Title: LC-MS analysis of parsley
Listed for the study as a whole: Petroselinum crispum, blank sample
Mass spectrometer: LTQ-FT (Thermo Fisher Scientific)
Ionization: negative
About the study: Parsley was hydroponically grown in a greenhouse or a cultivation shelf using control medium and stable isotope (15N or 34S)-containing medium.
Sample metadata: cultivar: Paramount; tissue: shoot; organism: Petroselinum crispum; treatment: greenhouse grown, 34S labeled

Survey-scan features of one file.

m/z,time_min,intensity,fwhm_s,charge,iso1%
377.1822,43.57,4.0e4,21,-,-
1095.4439,43.57,3.1e4,26,-,-
433.1729,43.57,2.0e4,61,-,-
659.2136,43.57,1.6e4,16,-,-
293.0875,43.57,1.4e4,26,-,-
545.1876,43.63,1.4e5,21,1,28
383.1350,43.63,1.4e5,21,1,16
889.3725,43.63,1.0e5,16,-,-
341.1242,43.63,9.9e4,21,1,20
975.2986,43.63,9.4e4,16,-,-
395.1928,43.63,3.8e4,21,-,-
475.2194,43.63,3.0e4,26,-,-
307.0821,43.63,2.2e4,21,-,-
311.1127,43.63,2.2e4,16,-,-
497.2237,43.63,2.1e4,21,-,-
597.3143,43.63,2.0e4,17,-,-
553.2501,43.63,1.7e4,16,-,-
267.0725,43.63,1.7e4,17,-,-
539.2325,43.63,1.5e4,21,-,-
977.2507,43.68,9.1e4,21,-,-
349.1875,43.68,5.3e4,17,-,-
433.2089,43.68,5.1e4,21,-,-
387.0957,43.68,4.1e4,17,-,-
335.1714,43.68,3.9e4,21,-,-
856.3662,43.68,2.4e4,40,-,-
393.1772,43.68,2.1e4,31,-,-
459.1520,43.68,1.9e4,17,-,-
463.1253,43.68,1.4e4,27,-,-
651.2680,43.77,7.5e4,22,1,37
443.1929,43.77,5.1e4,21,-,-
439.2180,43.77,4.2e4,22,-,-
1059.3116,43.77,4.0e4,23,-,-
485.2251,43.77,3.4e4,28,-,-
584.1614,43.77,2.3e4,18,-,-
603.1932,43.77,1.7e4,18,-,-
473.2029,43.77,1.6e4,40,-,-
179.0562,43.77,1.1e4,51,-,-
397.2081,43.85,1.4e5,23,1,16
639.1563,43.85,8.6e4,18,-,-
931.3455,43.85,4.9e4,13,-,-
